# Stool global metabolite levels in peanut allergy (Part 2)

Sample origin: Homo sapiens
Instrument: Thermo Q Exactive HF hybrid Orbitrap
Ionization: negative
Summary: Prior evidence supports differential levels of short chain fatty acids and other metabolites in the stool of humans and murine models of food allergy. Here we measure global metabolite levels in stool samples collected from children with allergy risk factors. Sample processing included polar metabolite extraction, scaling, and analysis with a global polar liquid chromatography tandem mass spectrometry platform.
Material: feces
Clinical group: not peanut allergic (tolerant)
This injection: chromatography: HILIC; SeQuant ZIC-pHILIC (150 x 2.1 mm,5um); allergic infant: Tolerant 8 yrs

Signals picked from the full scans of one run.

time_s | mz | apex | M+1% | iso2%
212 | 403.249 | 2.0e5 | - | -
212 | 189.120 | 1.9e5 | - | -
212 | 393.195 | 1.8e5 | - | -
212 | 315.182 | 1.7e5 | - | -
212 | 204.126 | 1.7e5 | - | -
212 | 465.285 | 1.7e5 | - | -
212 | 243.087 | 1.6e5 | - | -
212 | 312.159 | 1.6e5 | - | -
212 | 243.123 | 1.6e5 | - | -
212 | 297.153 | 1.6e5 | - | -
212 | 329.161 | 1.6e5 | - | -
212 | 218.123 | 1.6e5 | - | -
212 | 237.124 | 1.4e5 | - | -
212 | 247.144 | 8.7e4 | - | -
212 | 313.166 | 8.7e4 | - | -
212 | 190.110 | 8.6e4 | - | -
212 | 203.118 | 8.3e4 | - | -
212 | 411.238 | 7.7e4 | - | -
212 | 283.119 | 7.4e4 | - | -
212 | 375.275 | 6.7e4 | - | -
212 | 96.233 | 6.2e4 | - | -
212 | 77.829 | 6.0e4 | - | -
212 | 121.796 | 6.0e4 | - | -
212 | 129.055 | 5.8e4 | - | -
212 | 276.165 | 5.6e4 | - | -
214 | 249.716 | 2.3e5 | - | -
214 | 307.103 | 2.2e5 | - | -
214 | 196.094 | 2.2e5 | - | -
214 | 305.169 | 2.0e5 | - | -
214 | 184.110 | 2.0e5 | - | -
214 | 201.113 | 2.0e5 | - | -
214 | 641.320 | 2.0e5 | - | -
214 | 287.187 | 1.9e5 | - | -
214 | 381.192 | 1.9e5 | - | -
214 | 361.224 | 1.8e5 | - | -
214 | 178.442 | 1.8e5 | - | -
214 | 341.196 | 1.8e5 | - | -
214 | 307.166 | 1.8e5 | - | -
214 | 393.265 | 1.7e5 | - | -
214 | 387.239 | 1.7e5 | - | -
214 | 289.166 | 1.7e5 | - | -
214 | 389.254 | 1.7e5 | - | -
214 | 232.059 | 1.7e5 | - | -
214 | 157.086 | 1.6e5 | - | -
214 | 395.243 | 1.6e5 | - | -
214 | 205.115 | 1.5e5 | - | -
214 | 363.254 | 1.5e5 | - | -
214 | 215.128 | 1.5e5 | - | -
214 | 768.397 | 1.4e5 | - | -
214 | 269.140 | 1.4e5 | - | -
214 | 265.145 | 1.3e5 | - | -
214 | 207.086 | 1.1e5 | - | -
214 | 272.136 | 1.1e5 | - | -
214 | 241.108 | 9.2e4 | - | -
214 | 196.110 | 6.8e4 | - | -
214 | 198.582 | 6.3e4 | - | -
214 | 509.311 | 5.9e4 | - | -
216 | 166.081 | 2.4e5 | - | -
216 | 269.103 | 2.3e5 | - | -
216 | 254.103 | 2.0e5 | - | -
216 | 69.005 | 1.6e5 | - | -
216 | 241.115 | 1.5e5 | - | -
216 | 300.087 | 1.4e5 | - | -
216 | 214.071 | 1.3e5 | - | -
216 | 333.171 | 1.3e5 | - | -
216 | 200.093 | 1.3e5 | - | -
216 | 330.203 | 1.2e5 | - | -
216 | 397.169 | 1.1e5 | - | -
216 | 170.105 | 9.8e4 | - | -
216 | 134.083 | 5.8e4 | - | -
218 | 381.112 | 1.6e5 | - | -
218 | 771.416 | 1.1e5 | - | -
220 | 144.975 | 1.8e5 | - | -
220 | 197.968 | 1.0e5 | - | -
220 | 201.076 | 7.8e4 | - | -
220 | 302.205 | 6.7e4 | - | -
220 | 468.341 | 6.0e4 | - | -
222 | 344.114 | 9.2e4 | - | -
222 | 193.050 | 7.2e4 | - | -
222 | 216.124 | 4.5e4 | - | -
223 | 165.055 | 1.3e5 | - | -
223 | 163.086 | 7.3e4 | - | -
223 | 256.236 | 5.7e4 | - | -
223 | 222.091 | 5.4e4 | - | -
225 | 151.039 | 1.9e5 | - | -
225 | 198.081 | 1.4e5 | - | -
225 | 137.024 | 1.2e5 | - | -
225 | 120.068 | 1.1e5 | - | -
225 | 299.129 | 1.0e5 | - | -
225 | 202.029 | 8.1e4 | - | -
225 | 130.086 | 7.8e4 | - | -
225 | 299.259 | 6.7e4 | - | -
225 | 136.076 | 5.6e4 | - | -
225 | 313.050 | 5.1e4 | - | -
225 | 185.081 | 5.0e4 | - | -
226 | 184.097 | 1.4e5 | - | -
226 | 232.060 | 8.1e4 | - | -
226 | 215.071 | 5.4e4 | - | -
228 | 144.975 | 2.0e5 | - | -
228 | 344.113 | 6.3e4 | - | -
228 | 115.039 | 4.8e4 | - | -
228 | 98.024 | 4.8e4 | - | -
228 | 164.035 | 4.2e4 | - | -
228 | 352.130 | 3.7e4 | - | -
228 | 212.092 | 3.7e4 | - | -
228 | 250.108 | 3.6e4 | - | -
228 | 365.233 | 3.5e4 | - | -
229 | 123.044 | 1.8e5 | - | -
229 | 128.083 | 1.3e5 | - | -
229 | 180.113 | 9.8e4 | - | -
229 | 241.217 | 6.8e4 | - | -
229 | 362.145 | 6.0e4 | - | -
229 | 114.935 | 5.6e4 | - | -
229 | 159.102 | 5.3e4 | - | -
229 | 181.097 | 4.8e4 | - | -
229 | 111.019 | 4.7e4 | - | -
229 | 199.170 | 4.3e4 | - | -
229 | 140.071 | 4.3e4 | - | -
229 | 176.071 | 4.2e4 | - | -
229 | 438.331 | 4.2e4 | - | -
229 | 156.066 | 4.1e4 | - | -
229 | 167.034 | 4.1e4 | - | -
229 | 281.103 | 3.9e4 | - | -
229 | 122.032 | 3.3e4 | - | -
231 | 113.006 | 1.8e5 | - | -
231 | 166.054 | 1.8e5 | - | -
231 | 227.034 | 1.1e5 | - | -
231 | 166.081 | 9.2e4 | - | -
231 | 345.145 | 3.7e4 | - | -
231 | 301.165 | 3.3e4 | - | -
232 | 151.039 | 2.3e5 | - | -
232 | 101.041 | 1.7e5 | - | -
232 | 208.061 | 1.2e5 | - | -
232 | 163.087 | 7.7e4 | - | -
232 | 239.092 | 5.7e4 | - | -
232 | 226.018 | 4.6e4 | - | -
232 | 308.150 | 4.5e4 | - | -
232 | 129.055 | 4.2e4 | - | -
232 | 227.201 | 4.1e4 | - | -
232 | 125.060 | 3.5e4 | - | -
234 | 327.181 | 8.1e4 | - | -
234 | 88.039 | 6.2e4 | - | -
234 | 259.145 | 5.5e4 | - | -
234 | 86.024 | 5.0e4 | - | -
234 | 123.901 | 4.8e4 | - | -
234 | 90.970 | 4.2e4 | - | -
234 | 332.122 | 4.0e4 | - | -
234 | 267.087 | 3.9e4 | - | -
234 | 210.077 | 3.9e4 | - | -
235 | 171.065 | 1.1e5 | - | -
235 | 213.124 | 7.6e4 | - | -
235 | 107.049 | 6.3e4 | - | -
235 | 209.056 | 4.4e4 | - | -
235 | 317.139 | 4.0e4 | - | -
235 | 85.999 | 3.4e4 | - | -
236 | 106.040 | 1.6e5 | - | -
236 | 181.991 | 8.8e4 | - | -
236 | 306.098 | 6.6e4 | - | -
236 | 109.040 | 5.2e4 | - | -
236 | 225.076 | 4.4e4 | - | -
236 | 77.949 | 3.6e4 | - | -
238 | 143.107 | 1.5e5 | - | -
238 | 253.071 | 9.1e4 | - | -
238 | 120.068 | 7.9e4 | - | -
238 | 130.087 | 7.6e4 | - | -
238 | 483.333 | 7.5e4 | - | -
238 | 100.838 | 5.1e4 | - | -
238 | 185.092 | 4.2e4 | - | -
238 | 245.139 | 4.0e4 | - | -
239 | 127.076 | 1.6e5 | - | -
239 | 183.066 | 7.9e4 | - | -
239 | 92.021 | 6.8e4 | - | -
239 | 113.024 | 5.5e4 | - | -
239 | 172.991 | 5.1e4 | - | -
239 | 262.071 | 5.1e4 | - | -
239 | 280.236 | 4.2e4 | - | -
239 | 273.062 | 4.2e4 | - | -
239 | 268.119 | 4.0e4 | - | -
239 | 259.082 | 3.8e4 | - | -
241 | 470.229 | 1.6e5 | 31 | -
241 | 242.103 | 7.6e4 | - | -
241 | 238.108 | 7.3e4 | - | -
241 | 248.056 | 6.7e4 | - | -
241 | 125.024 | 6.1e4 | - | -
241 | 225.040 | 5.1e4 | - | -
241 | 75.008 | 4.9e4 | - | -
242 | 172.612 | 1.3e5 | - | -
242 | 115.039 | 6.2e4 | - | -
242 | 235.170 | 6.0e4 | - | -
243 | 236.056 | 9.5e4 | - | -
243 | 235.061 | 7.2e4 | - | -
243 | 325.092 | 5.3e4 | - | -
244 | 143.107 | 1.5e5 | - | -
244 | 352.176 | 1.1e5 | - | -
244 | 247.118 | 1.0e5 | - | -
244 | 87.044 | 9.8e4 | - | -
244 | 319.082 | 8.1e4 | - | -
244 | 235.112 | 7.7e4 | - | -
244 | 150.064 | 6.7e4 | - | -
244 | 96.233 | 4.8e4 | - | -
